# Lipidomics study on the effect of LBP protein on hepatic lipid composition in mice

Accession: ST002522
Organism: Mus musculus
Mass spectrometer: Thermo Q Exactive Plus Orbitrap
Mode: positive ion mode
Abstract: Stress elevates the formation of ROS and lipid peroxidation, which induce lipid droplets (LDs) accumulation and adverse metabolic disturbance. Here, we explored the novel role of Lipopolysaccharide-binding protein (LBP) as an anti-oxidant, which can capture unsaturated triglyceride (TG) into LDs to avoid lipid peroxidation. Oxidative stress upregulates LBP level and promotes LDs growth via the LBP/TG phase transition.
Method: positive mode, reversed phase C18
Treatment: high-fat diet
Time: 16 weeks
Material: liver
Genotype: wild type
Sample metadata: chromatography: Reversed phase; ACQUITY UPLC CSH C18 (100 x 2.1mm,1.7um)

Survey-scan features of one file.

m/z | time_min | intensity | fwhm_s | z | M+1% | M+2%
612.1840 | 0.93 | 1.1e6 | 7 | 1 | 40 | -
223.1186 | 0.93 | 1.0e6 | 9 | - | - | -
432.1731 | 0.93 | 9.7e5 | 5 | - | - | -
390.1634 | 0.93 | 9.4e5 | 4 | - | - | -
755.2089 | 0.93 | 7.0e5 | 4 | - | - | -
285.0841 | 0.93 | 6.8e5 | 7 | - | - | -
247.0587 | 0.93 | 6.8e5 | 7 | - | - | -
300.1457 | 0.93 | 6.2e5 | 9 | - | - | -
885.2521 | 0.93 | 5.9e5 | 8 | - | - | -
415.1585 | 0.93 | 5.9e5 | 4 | - | - | -
422.1073 | 0.93 | 5.8e5 | 8 | - | - | -
586.1979 | 0.93 | 5.7e5 | 4 | - | - | -
406.1336 | 0.93 | 5.4e5 | 8 | - | - | -
284.1006 | 0.93 | 5.4e5 | 9 | - | - | -
204.0876 | 0.93 | 5.0e5 | 8 | - | - | -
241.0805 | 0.93 | 4.4e5 | 4 | - | - | -
773.2603 | 0.93 | 4.2e5 | 5 | - | - | -
830.2014 | 0.93 | 4.1e5 | 9 | - | - | -
334.1119 | 0.93 | 3.7e5 | 7 | - | - | -
647.2212 | 0.93 | 3.5e5 | 5 | - | - | -
501.1461 | 0.94 | 2.8e6 | 5 | 1 | 18 | -
359.2052 | 0.94 | 2.5e6 | 5 | - | - | -
417.2473 | 0.94 | 2.3e6 | 5 | - | - | -
332.0975 | 0.94 | 1.9e6 | 5 | - | - | -
235.0798 | 0.94 | 1.8e6 | 7 | - | - | -
261.1456 | 0.94 | 1.8e6 | 5 | - | - | -
504.1946 | 0.94 | 1.7e6 | 7 | - | - | -
380.0969 | 0.94 | 1.6e6 | 12 | - | - | -
667.2321 | 0.94 | 1.5e6 | 8 | - | - | -
668.1503 | 0.94 | 1.4e6 | 5 | - | - | -
276.1453 | 0.94 | 1.3e6 | 8 | - | - | -
310.1770 | 0.94 | 1.2e6 | 5 | - | - | -
811.2156 | 0.94 | 1.2e6 | 4 | - | - | -
723.1988 | 0.94 | 1.1e6 | 5 | - | - | -
227.0440 | 0.94 | 1.1e6 | 4 | - | - | -
263.0748 | 0.94 | 1.1e6 | 5 | - | - | -
652.1765 | 0.94 | 1.1e6 | 8 | - | - | -
690.1324 | 0.94 | 1.1e6 | 8 | - | - | -
298.0981 | 0.94 | 1.0e6 | 4 | - | - | -
277.0905 | 0.94 | 9.7e5 | 8 | - | - | -
1047.3073 | 0.94 | 9.4e5 | 5 | - | - | -
636.2741 | 0.94 | 9.0e5 | 5 | - | - | -
674.1586 | 0.94 | 8.5e5 | 9 | - | - | -
490.1222 | 0.94 | 8.1e5 | 9 | - | - | -
262.1659 | 0.94 | 7.6e5 | 9 | - | - | -
229.1557 | 0.94 | 7.6e5 | 5 | - | - | -
332.1715 | 0.94 | 6.8e5 | 7 | - | - | -
512.1616 | 0.94 | 6.3e5 | 4 | - | - | -
314.1606 | 0.94 | 6.3e5 | 7 | - | - | -
282.1205 | 0.94 | 6.3e5 | 7 | - | - | -
301.5446 | 0.94 | 6.3e5 | 9 | - | - | -
262.1294 | 0.94 | 6.0e5 | 8 | - | - | -
256.0705 | 0.94 | 5.2e5 | 4 | - | - | -
474.2203 | 0.94 | 5.2e5 | 5 | - | - | -
401.2162 | 0.94 | 4.4e5 | 3 | - | - | -
210.0805 | 0.94 | 3.9e5 | 6 | - | - | -
265.0243 | 0.94 | 3.4e5 | 13 | - | - | -
666.2484 | 0.94 | 3.3e5 | 6 | - | - | -
335.0957 | 0.94 | 3.2e5 | 8 | - | - | -
304.1016 | 0.94 | 2.8e5 | 8 | - | - | -
777.1917 | 0.94 | 2.6e5 | 5 | - | - | -
205.0692 | 0.96 | 2.7e6 | 8 | - | - | -
233.0642 | 0.96 | 2.5e6 | 7 | - | - | -
705.1884 | 0.96 | 2.3e6 | 8 | 1 | 27 | 15
480.2800 | 0.96 | 2.2e6 | 7 | 1 | 34 | -
443.0842 | 0.96 | 2.0e6 | 4 | - | - | -
304.1767 | 0.96 | 2.0e6 | 7 | - | - | -
248.1503 | 0.96 | 1.8e6 | 8 | - | - | -
242.1010 | 0.96 | 1.7e6 | 3 | - | - | -
322.0563 | 0.96 | 1.6e6 | 5 | - | - | -
306.1561 | 0.96 | 1.5e6 | 5 | - | - | -
516.3013 | 0.96 | 1.4e6 | 9 | 1 | 26 | -
453.1248 | 0.96 | 1.4e6 | 7 | - | - | -
289.0344 | 0.96 | 1.3e6 | 4 | - | - | -
288.1452 | 0.96 | 1.3e6 | 15 | - | - | -
649.1622 | 0.96 | 1.1e6 | 5 | - | - | -
210.1346 | 0.96 | 1.0e6 | 7 | - | - | -
263.1112 | 0.96 | 9.7e5 | 7 | - | - | -
240.0966 | 0.96 | 9.6e5 | 4 | - | - | -
512.1042 | 0.96 | 9.5e5 | 7 | - | - | -
218.1397 | 0.96 | 8.5e5 | 8 | - | - | -
262.0922 | 0.96 | 7.2e5 | 4 | - | - | -
274.0909 | 0.96 | 7.1e5 | 7 | - | - | -
290.1609 | 0.96 | 6.5e5 | 7 | - | - | -
439.0400 | 0.96 | 6.3e5 | 6 | - | - | -
251.0537 | 0.96 | 6.0e5 | 8 | - | - | -
506.0962 | 0.96 | 5.6e5 | 8 | - | - | -
251.0375 | 0.96 | 5.4e5 | 7 | - | - | -
273.0603 | 0.96 | 4.6e5 | 7 | - | - | -
302.1610 | 0.96 | 4.4e5 | 11 | - | - | -
220.1188 | 0.96 | 4.3e5 | 8 | - | - | -
601.0928 | 0.96 | 4.2e5 | 8 | - | - | -
397.2111 | 0.96 | 4.0e5 | 8 | - | - | -
640.4066 | 0.96 | 4.0e5 | 7 | - | - | -
261.0499 | 0.96 | 3.9e5 | 8 | - | - | -
298.1172 | 0.96 | 3.0e5 | 7 | - | - | -
423.0657 | 0.96 | 2.9e5 | 11 | - | - | -
239.1499 | 0.96 | 2.3e5 | 9 | - | - | -
528.0782 | 0.98 | 1.9e6 | 7 | - | - | -
203.1512 | 0.98 | 1.4e6 | 17 | - | - | -
266.0759 | 0.98 | 1.2e6 | 7 | - | - | -
210.1110 | 0.98 | 1.2e6 | 5 | - | - | -
498.2904 | 0.98 | 1.2e6 | 9 | 1 | 41 | -
462.2695 | 0.98 | 1.1e6 | 7 | 1 | 28 | -
278.0661 | 0.98 | 1.1e6 | 6 | - | - | -
226.0849 | 0.98 | 8.6e5 | 5 | - | - | -
554.2569 | 0.98 | 7.8e5 | 9 | - | - | -
279.0853 | 0.98 | 5.4e5 | 5 | - | - | -
204.1239 | 0.98 | 5.3e5 | 9 | - | - | -
538.2835 | 0.98 | 5.1e5 | 11 | - | - | -
287.0400 | 0.98 | 4.9e5 | 7 | - | - | -
279.0487 | 0.98 | 4.8e5 | 9 | - | - | -
351.0698 | 0.98 | 4.7e5 | 9 | - | - | -
320.0754 | 0.98 | 4.7e5 | 8 | - | - | -
517.3343 | 0.98 | 4.6e5 | 21 | - | - | -
316.1771 | 0.98 | 4.4e5 | 9 | - | - | -
304.0806 | 0.98 | 4.0e5 | 6 | - | - | -
257.1481 | 0.98 | 4.0e5 | 6 | - | - | -
205.0980 | 0.98 | 3.8e5 | 8 | - | - | -
443.0647 | 1.00 | 1.3e6 | 5 | - | - | -
221.0195 | 1.00 | 1.2e6 | 8 | - | - | -
223.1550 | 1.00 | 1.0e6 | 8 | - | - | -
249.0381 | 1.00 | 9.6e5 | 7 | - | - | -
348.9315 | 1.00 | 8.7e5 | 7 | - | - | -
464.2852 | 1.00 | 8.4e5 | 11 | 1 | 25 | -
245.1371 | 1.00 | 8.0e5 | 9 | - | - | -
290.0648 | 1.00 | 7.9e5 | 8 | - | - | -
232.1170 | 1.00 | 7.7e5 | 10 | - | - | -
544.0523 | 1.00 | 7.5e5 | 7 | - | - | -
317.1946 | 1.00 | 6.8e5 | 9 | - | - | -
231.1215 | 1.00 | 6.6e5 | 9 | - | - | -
209.1392 | 1.00 | 6.5e5 | 7 | - | - | -
312.1693 | 1.00 | 6.5e5 | 8 | - | - | -
706.1058 | 1.00 | 5.9e5 | 8 | - | - | -
332.9573 | 1.00 | 5.8e5 | 8 | - | - | -
267.1813 | 1.00 | 5.6e5 | 5 | - | - | -
293.0645 | 1.00 | 5.5e5 | 9 | - | - | -
317.0942 | 1.00 | 5.3e5 | 5 | - | - | -
350.0860 | 1.00 | 4.4e5 | 9 | - | - | -
342.2497 | 1.00 | 4.1e5 | 6 | - | - | -
221.0432 | 1.00 | 3.9e5 | 10 | - | - | -
221.0252 | 1.00 | 3.3e5 | 7 | - | - | -
592.1872 | 1.00 | 3.3e5 | 7 | - | - | -
266.0435 | 1.00 | 3.2e5 | 4 | - | - | -
215.1012 | 1.02 | 1.4e6 | 6 | - | - | -
201.9345 | 1.02 | 1.4e6 | 9 | - | - | -
259.1527 | 1.02 | 1.2e6 | 8 | - | - | -
364.9058 | 1.02 | 1.2e6 | 6 | - | - | -
295.2128 | 1.02 | 1.1e6 | 9 | - | - | -
459.0384 | 1.02 | 1.1e6 | 5 | - | - | -
270.1475 | 1.02 | 9.1e5 | 9 | - | - | -
261.1109 | 1.02 | 9.1e5 | 9 | - | - | -
281.1970 | 1.02 | 8.8e5 | 8 | - | - | -
500.3061 | 1.02 | 8.0e5 | 10 | - | - | -
212.9584 | 1.02 | 7.3e5 | 8 | - | - | -
381.2163 | 1.02 | 6.8e5 | 5 | - | - | -
200.0692 | 1.02 | 6.4e5 | 6 | - | - | -
236.9934 | 1.02 | 6.4e5 | 8 | - | - | -
210.0899 | 1.02 | 6.3e5 | 8 | - | - | -
323.0902 | 1.02 | 5.5e5 | 5 | - | - | -
303.1788 | 1.02 | 5.3e5 | 8 | - | - | -
305.1373 | 1.02 | 5.1e5 | 9 | - | - | -
254.1737 | 1.02 | 4.9e5 | 4 | - | - | -
449.0686 | 1.02 | 4.8e5 | 9 | - | - | -
312.2392 | 1.02 | 4.2e5 | 8 | - | - | -
298.2235 | 1.02 | 3.7e5 | 6 | - | - | -
361.2211 | 1.02 | 3.7e5 | 6 | - | - | -
608.4072 | 1.02 | 3.4e5 | 8 | - | - | -
363.1790 | 1.02 | 2.8e5 | 8 | - | - | -
375.2369 | 1.02 | 2.6e5 | 6 | - | - | -
611.1226 | 1.02 | 2.5e5 | 10 | - | - | -
221.1867 | 1.02 | 2.4e5 | 10 | - | - | -
329.0270 | 1.02 | 2.3e5 | 12 | - | - | -
203.9327 | 1.02 | 2.1e5 | 8 | - | - | -
321.0593 | 1.04 | 2.0e6 | 6 | - | - | -
237.1706 | 1.04 | 1.4e6 | 8 | - | - | -
423.0918 | 1.04 | 1.1e6 | 6 | - | - | -
275.1265 | 1.04 | 1.1e6 | 9 | - | - | -
251.1864 | 1.04 | 9.9e5 | 8 | - | - | -
273.1682 | 1.04 | 9.2e5 | 9 | - | - | -
319.1528 | 1.04 | 7.5e5 | 10 | - | - | -
218.2125 | 1.04 | 6.4e5 | 8 | - | - | -
231.0751 | 1.04 | 6.0e5 | 6 | - | - | -
364.0547 | 1.04 | 4.9e5 | 6 | - | - | -
437.2792 | 1.04 | 4.7e5 | 10 | - | - | -
345.0010 | 1.04 | 4.4e5 | 10 | - | - | -
377.1951 | 1.04 | 4.2e5 | 9 | - | - | -
482.2961 | 1.04 | 4.0e5 | 15 | - | - | -
408.0808 | 1.04 | 3.3e5 | 6 | - | - | -
317.1160 | 1.04 | 3.2e5 | 14 | - | - | -
538.2623 | 1.04 | 2.8e5 | 6 | - | - | -
262.2385 | 1.04 | 2.7e5 | 6 | - | - | -
366.2054 | 1.04 | 2.6e5 | 12 | - | - | -
441.2742 | 1.04 | 2.2e5 | 6 | - | - | -
289.1419 | 1.06 | 9.4e5 | 9 | - | - | -
309.2282 | 1.06 | 7.7e5 | 9 | - | - | -
331.2103 | 1.06 | 6.3e5 | 9 | - | - | -
241.9989 | 1.06 | 6.1e5 | 8 | - | - | -
465.0429 | 1.06 | 5.2e5 | 14 | - | - | -
368.2325 | 1.06 | 3.8e5 | 8 | - | - | -
